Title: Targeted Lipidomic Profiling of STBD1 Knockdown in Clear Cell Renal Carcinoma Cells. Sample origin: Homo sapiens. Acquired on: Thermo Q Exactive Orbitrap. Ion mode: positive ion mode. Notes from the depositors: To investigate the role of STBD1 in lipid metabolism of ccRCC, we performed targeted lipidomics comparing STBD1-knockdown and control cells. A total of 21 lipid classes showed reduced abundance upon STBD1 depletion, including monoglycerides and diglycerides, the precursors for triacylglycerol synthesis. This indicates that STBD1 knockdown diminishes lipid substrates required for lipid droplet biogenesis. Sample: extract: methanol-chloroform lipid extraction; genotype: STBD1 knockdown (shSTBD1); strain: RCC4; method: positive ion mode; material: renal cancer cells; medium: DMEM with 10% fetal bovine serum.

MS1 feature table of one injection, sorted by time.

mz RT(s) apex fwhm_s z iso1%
393.3702 244 2.2e4 8 - -
659.4824 245 4.9e4 15 2 89
736.2103 245 2.3e4 20 - -
747.5925 247 2.8e5 8 1 43
769.5747 247 1.2e5 8 1 46
677.4202 247 4.6e4 13 1 46
559.3615 247 3.7e4 22 - -
256.2271 247 3.6e4 13 - -
481.3311 247 2.3e4 8 - -
443.2683 249 7.0e4 11 1 29
746.5956 249 6.7e4 8 - -
637.4694 249 5.9e4 13 2 57
615.9577 249 3.2e4 15 - -
769.6464 249 3.1e4 8 - -
294.8881 249 2.9e4 56 - -
548.2025 249 2.7e4 11 - -
768.5774 249 2.6e4 8 - -
770.6711 249 2.3e4 7 - -
673.1711 249 2.3e4 25 - -
763.5663 249 2.2e4 8 - -
533.2379 249 2.1e4 10 - -
786.4797 250 3.6e5 11 1 58
800.4955 250 2.9e5 13 1 55
381.2976 250 1.7e5 11 1 23
772.4641 250 1.2e5 11 1 54
758.4499 250 9.1e4 13 1 49
431.2278 250 6.0e4 13 - -
719.4045 250 4.4e4 15 1 29
511.2562 250 3.5e4 11 - -
500.4676 252 3.0e5 11 1 36
744.4350 252 2.0e5 13 1 53
565.3017 252 1.7e5 15 1 49
730.4169 252 7.0e4 11 1 45
672.5017 252 2.6e4 23 - -
699.3748 253 2.5e5 15 1 48
757.4277 253 1.4e5 8 - -
743.4123 253 1.1e5 10 - -
926.6893 253 8.9e4 26 2 101
615.4558 253 4.1e4 16 - -
507.4868 255 4.3e4 8 - -
522.4499 255 4.3e4 10 - -
336.3259 255 3.5e4 13 1 37
618.1283 255 2.3e4 20 3 114
721.3564 257 2.6e5 10 1 53
623.8042 257 1.1e5 23 3 84
441.4780 257 7.7e4 13 1 36
737.3304 257 7.2e4 8 1 60
367.3360 257 5.6e4 15 1 29
593.4426 257 5.5e4 10 2 54
672.8365 257 2.6e4 28 - -
436.3420 258 6.3e4 14 1 39
529.5309 258 4.9e4 15 1 40
721.2000 258 2.1e4 13 3 150
692.5174 258 2.1e4 14 - -
391.2842 260 5.9e5 11 1 25
429.2404 260 4.5e5 11 1 27
803.5436 260 1.7e5 11 1 52
279.1590 260 1.2e5 13 1 22
454.2929 260 1.0e5 11 1 31
450.3580 260 5.7e4 11 - -
492.4048 260 4.0e4 11 1 33
413.2377 261 2.5e4 8 - -
478.3893 261 2.4e4 10 - -
312.3260 263 4.4e4 13 1 28
571.4298 263 3.9e4 15 2 82
549.4165 263 3.4e4 14 2 67
401.3414 263 2.5e4 11 - -
256.2270 266 2.8e4 16 - -
478.4234 268 1.2e5 10 1 25
372.2932 268 1.1e5 16 1 30
393.2978 268 5.1e4 10 1 26
955.7099 269 6.0e4 32 2 124
644.1548 269 2.4e4 29 - -
439.3402 269 2.3e4 13 - -
527.4038 271 3.1e4 15 2 77
505.3902 273 2.7e4 13 - -
566.4398 274 3.1e4 11 1 38
643.1515 276 7.9e4 31 3 115
494.3610 279 3.9e4 16 1 26
601.5885 279 3.7e4 13 - -
483.3772 281 4.1e4 6 2 49
1279.5730 283 4.0e4 13 - -
1061.6581 283 3.5e4 11 - -
218.9194 283 2.9e4 16 - -
254.8993 283 2.8e4 79 - -
306.8945 283 2.8e4 24 - -
356.2789 283 2.3e4 8 - -
268.2267 283 2.1e4 8 - -
243.1224 284 3.2e4 15 - -
343.2478 284 2.9e4 18 - -
244.8703 284 2.6e4 19 - -
233.1899 284 2.5e4 60 - -
265.0033 284 2.3e4 24 - -
296.2299 284 2.3e4 15 - -
904.6930 284 2.2e4 13 - -
441.3551 286 4.4e5 11 1 31
681.3671 286 2.2e5 13 1 44
419.3730 286 1.0e5 11 - -
253.2159 286 6.6e4 15 - -
237.1848 286 4.3e4 65 - -
696.3103 286 3.7e4 11 - -
711.2796 286 3.5e4 11 - -
726.2060 286 2.5e4 13 - -
221.1534 286 2.5e4 23 - -
601.3900 286 2.3e4 10 - -
227.2003 286 2.3e4 18 - -
384.8573 286 2.2e4 66 - -
553.8038 286 2.2e4 10 - -
225.1484 286 2.1e4 16 - -
680.3856 287 6.5e5 13 1 35
652.3526 287 6.4e5 13 1 39
1263.5969 287 4.5e5 11 1 75
565.2483 287 9.3e4 11 1 44
664.3524 287 8.3e4 13 - -
264.1955 287 3.6e4 15 - -
567.3809 287 3.4e4 11 - -
684.2033 287 3.2e4 28 - -
557.8066 287 3.0e4 11 - -
637.3042 287 2.8e4 13 - -
245.1382 287 2.6e4 10 - -
642.2382 287 2.6e4 10 - -
239.2248 287 2.5e4 38 - -
724.4054 287 2.5e4 11 - -
281.2109 287 2.4e4 19 - -
486.8674 287 2.3e4 23 - -
306.8520 287 2.2e4 30 - -
684.3191 289 5.4e5 15 1 42
407.3856 289 4.6e5 10 1 25
694.3996 289 4.1e5 13 1 46
679.3635 289 3.3e5 13 - -
736.4467 289 5.6e4 13 - -
738.4254 289 4.1e4 15 - -
322.8864 289 3.4e4 11 - -
540.0257 289 3.0e4 11 - -
750.0487 289 3.0e4 11 - -
316.8700 289 2.9e4 187 - -
600.4363 289 2.7e4 11 - -
304.2998 289 2.4e4 23 - -
352.2460 289 2.3e4 21 - -
663.5014 290 3.2e4 23 - -
557.5618 292 9.4e4 11 1 40
227.1277 292 3.7e4 64 - -
760.2276 292 2.7e4 18 - -
453.2291 295 4.3e5 73 1 17
439.2134 295 2.5e5 76 1 13
531.3714 295 2.3e5 8 1 36
352.1083 295 2.3e5 73 1 9
426.4670 295 2.0e5 13 1 35
338.0926 295 8.3e4 74 - -
984.7303 295 7.1e4 23 2 97
425.1977 295 6.4e4 76 - -
217.1045 295 4.8e4 18 - -
440.4465 295 4.5e4 13 1 41
261.1309 295 4.3e4 24 - -
399.3084 295 3.1e4 8 - -
443.3340 295 2.7e4 6 - -
491.4572 295 2.4e4 10 - -
593.3959 295 2.2e4 11 - -
464.4313 295 2.1e4 15 - -
495.3001 297 6.1e5 10 1 30
518.3762 297 3.6e5 12 1 33
517.3558 297 2.4e5 10 1 30
511.2743 297 1.7e5 10 1 32
546.4075 297 1.6e5 10 1 40
504.3604 297 1.3e5 12 1 36
662.4986 297 9.9e4 23 3 114
417.2553 297 6.7e4 10 1 24
816.6411 297 3.5e4 10 1 43
422.3034 297 2.6e4 79 1 36
536.3269 297 2.1e4 10 - -
532.3921 299 1.5e5 12 1 35
490.3450 299 5.0e4 10 1 35
772.6155 304 2.8e4 12 1 50
451.4993 305 6.2e4 10 1 32
368.4255 307 2.1e5 12 1 28
340.3578 309 5.8e4 12 1 24
1013.7541 310 3.7e4 20 2 124
728.5897 310 3.1e4 10 1 51
681.8467 312 7.6e4 19 3 114
326.3421 312 7.0e4 8 1 21
684.5633 316 4.2e4 9 1 38
642.4378 317 5.1e4 8 1 37
625.4111 317 2.9e4 8 1 45
702.2177 319 3.2e4 9 - -
703.2157 319 2.6e4 9 1 72
640.5370 321 5.5e4 10 1 35
367.3187 321 4.6e4 8 - -
312.3263 321 2.9e4 8 - -
884.5452 322 7.4e4 20 - -
701.1940 322 5.6e4 15 3 124
1042.7736 322 2.4e4 15 2 137
385.2740 324 1.7e5 15 1 28
889.5006 324 4.9e4 20 - -
606.4505 324 3.6e4 15 1 45
596.5106 326 6.2e4 8 1 36
613.6252 326 2.5e4 13 1 42
630.4966 326 2.1e4 10 1 53
867.5184 328 3.9e4 20 - -
911.4822 328 3.8e4 18 1 74
885.5489 329 4.5e4 18 - -
890.5036 329 2.6e4 18 - -
588.4543 331 2.2e5 8 1 42
371.1015 331 1.2e5 11 1 25
574.4391 331 1.2e5 8 1 31
509.3162 331 5.9e4 7 1 31
311.2580 331 4.2e4 23 - -
532.3927 331 3.8e4 7 - -
538.3875 331 3.3e4 10 - -
772.5493 331 3.0e4 20 - -
487.3340 332 4.3e5 8 1 36
360.3237 332 2.2e5 10 1 21
552.4841 332 8.3e4 8 1 36
849.5076 332 5.1e4 15 1 74
355.0699 332 4.9e4 8 - -
546.4067 332 2.4e4 10 - -
438.1974 332 2.4e4 50 - -
868.5214 332 2.2e4 18 - -
564.4031 332 2.1e4 10 - -
675.6767 334 6.2e5 8 1 49
406.3294 334 3.4e5 161 - -
288.9220 334 2.8e5 70 1 5
340.3210 334 1.7e5 8 1 22
321.3153 334 1.4e5 8 1 24
451.3761 334 1.0e5 8 1 24
411.3834 334 9.0e4 6 - -
422.2935 334 8.8e4 8 1 30
220.9345 334 8.6e4 13 - -
679.4358 334 7.9e4 10 1 56
278.8933 334 6.4e4 74 - -
216.9227 334 6.3e4 175 - -
350.8926 334 4.3e4 13 - -
720.5402 334 4.1e4 13 3 102
295.9566 334 3.6e4 13 - -
393.3729 334 2.9e4 6 - -
488.3950 334 2.5e4 18 - -
346.8805 334 2.3e4 69 - -
701.4171 334 2.2e4 8 - -
586.4688 336 2.5e5 10 1 43
226.9514 336 1.6e5 165 - -
816.5754 336 3.6e4 15 1 48
420.8853 336 3.1e4 99 - -
576.4186 336 2.1e4 11 1 45
528.4992 337 4.1e5 8 1 32
822.5635 337 6.0e4 6 1 51
798.5642 337 5.2e4 10 1 81
800.5802 337 5.0e4 20 1 44
774.5647 337 4.6e4 11 1 44
266.1727 337 3.8e4 8 - -
824.5796 337 3.4e4 10 1 58
796.5480 337 3.2e4 10 1 64
587.3926 337 3.1e4 10 - -
454.4985 337 2.5e4 8 - -
502.3169 337 2.4e4 10 - -
840.5739 337 2.4e4 11 1 45
838.5581 337 2.1e4 10 - -
508.4579 339 7.5e4 8 1 30
366.3230 339 4.7e4 8 - -
428.3852 339 4.0e4 11 - -
473.2654 340 2.3e4 16 - -
739.8880 342 2.2e4 15 3 104
387.2895 344 3.6e4 15 1 30
535.5182 344 2.6e4 7 - -
469.5096 345 6.6e4 10 1 35
464.4315 345 4.0e4 8 - -
673.5290 345 2.8e4 12 1 47
557.5623 347 3.6e4 10 1 43
650.4762 347 3.5e4 13 1 42
886.5596 347 2.7e4 16 1 49
528.4991 349 2.0e5 8 1 35
550.4813 349 5.5e4 8 1 36
962.6715 349 2.1e4 8 - -
955.5704 350 4.2e5 8 1 64
939.5965 350 3.9e5 8 1 63
934.6411 350 3.2e5 8 1 63
337.2738 350 3.3e4 21 - -
441.2982 350 2.8e4 18 - -
506.4549 354 1.6e5 8 1 33
422.3034 354 3.1e4 59 1 32
484.4365 354 2.8e4 8 - -
539.5516 354 2.2e4 8 - -
420.4053 354 2.1e4 7 - -
676.4915 355 2.2e4 19 - -
340.3576 357 9.0e4 8 - -
629.6198 360 3.7e4 10 - -
670.4682 363 5.2e5 7 1 46
653.4418 363 2.7e5 8 1 48
675.4236 363 2.5e5 8 1 47
740.5467 363 1.6e5 7 1 49
691.3975 363 1.6e5 10 1 53
519.3686 363 1.5e5 8 1 36
754.5624 363 1.5e5 7 1 49
698.5017 363 1.3e5 10 1 47
711.4946 363 9.9e4 8 - -
506.4550 363 9.8e4 10 1 36
697.4793 363 8.4e4 7 - -
712.5176 363 7.9e4 7 1 49
501.3580 363 6.7e4 8 1 35
337.3465 363 6.5e4 10 - -
385.2945 363 6.3e4 10 1 19
726.5318 363 6.2e4 7 1 49
684.4835 363 4.5e4 7 1 49
586.5413 363 3.1e4 10 1 29
453.1679 363 2.7e4 46 - -
566.4551 363 2.6e4 13 1 46
585.5939 370 8.7e4 10 1 46
517.3453 371 9.1e4 7 1 32
618.4657 371 7.6e4 7 1 40
475.2986 371 4.7e4 10 1 32
604.4502 371 4.0e4 7 1 47
539.3273 371 3.2e4 7 - -
792.5759 373 3.8e4 25 1 50
776.5810 375 1.7e5 12 1 46
468.4783 375 1.4e5 8 1 28
454.4989 375 9.5e4 8 1 30
997.5818 380 3.7e4 7 1 55
818.5919 380 3.1e4 26 1 47
981.6072 380 2.5e4 8 - -
976.6518 380 2.5e4 7 1 74
802.5960 381 4.7e4 23 1 57
600.5569 383 1.2e5 10 1 43
622.5389 383 3.7e4 8 1 42
479.5305 385 3.4e4 8 - -
368.3887 386 3.0e5 8 1 25
752.5225 386 1.1e5 11 1 45
812.5451 386 4.1e4 7 - -
413.2664 388 7.8e4 133 1 33
350.2666 388 6.2e4 196 - -
776.2324 388 4.8e4 13 1 65
414.8681 388 4.2e4 77 - -
839.4820 388 3.9e4 16 - -
262.1799 388 3.2e4 11 - -
675.4230 390 6.0e5 8 1 37
691.3971 390 5.2e5 8 1 45
313.2736 390 2.0e5 15 1 15
385.2942 390 8.8e4 8 - -
294.9518 390 8.5e4 80 - -
623.5038 390 6.2e4 8 1 43
424.8970 390 5.6e4 74 - -
795.5177 390 3.8e4 20 - -
352.8976 390 3.8e4 77 - -
439.3825 390 3.4e4 11 - -
385.3500 390 3.1e4 11 - -
280.8901 390 3.0e4 15 - -
233.1534 390 2.8e4 11 - -
269.1745 390 2.5e4 11 - -
571.4614 390 2.4e4 48 - -
225.1481 390 2.3e4 11 - -
290.2110 390 2.3e4 13 - -
206.1539 390 2.2e4 15 - -
392.2879 390 2.2e4 27 - -
211.1325 390 2.1e4 13 - -
684.4834 391 4.8e5 8 1 41
519.3684 391 2.7e5 6 1 29
578.5118 391 1.2e5 8 1 43
696.4834 391 1.0e5 6 - -
298.2456 391 5.1e4 10 - -
533.3476 391 4.9e4 6 - -
817.4992 391 4.1e4 20 1 46
298.2740 391 3.8e4 11 - -
299.2214 391 3.3e4 10 - -
239.2246 391 3.2e4 15 - -
758.5336 391 3.0e4 19 - -
221.1534 391 2.8e4 8 - -
292.2268 391 2.8e4 11 - -
355.2475 391 2.7e4 13 - -
257.1382 391 2.6e4 11 - -
813.5471 391 2.5e4 16 - -
225.1846 391 2.4e4 13 - -
328.8340 391 2.4e4 11 - -
352.3210 391 2.3e4 13 - -
280.2634 391 2.1e4 13 - -
492.3239 393 3.9e5 8 1 26
385.2737 393 3.8e5 11 1 26
1378.7840 393 2.7e5 8 1 62
821.5334 393 1.7e5 16 1 58
498.4882 393 9.8e4 8 1 52
604.4496 393 9.5e4 6 - -
535.3551 393 9.4e4 6 - -
419.2346 393 8.1e4 8 - -
497.2792 393 7.6e4 6 - -
285.2422 393 6.1e4 8 - -
362.9264 393 4.8e4 75 - -
356.9096 393 3.9e4 74 - -
206.1903 393 3.5e4 13 - -
269.2474 393 3.5e4 20 - -
263.2368 393 3.3e4 13 - -
228.1050 393 3.1e4 25 - -
356.2790 393 2.8e4 11 - -
284.2948 393 2.5e4 92 - -
840.4847 393 2.5e4 15 - -
244.1905 393 2.1e4 13 - -
339.2894 394 5.4e5 16 1 23
618.4650 394 4.6e5 8 1 40
1356.8023 394 3.7e5 8 1 90
838.5599 394 2.1e5 14 1 49
576.4185 394 1.7e5 8 - -
843.5155 394 1.7e5 18 1 47
865.4974 394 1.4e5 18 1 49
553.3419 394 1.2e5 8 1 47
575.3978 394 9.8e4 6 - -
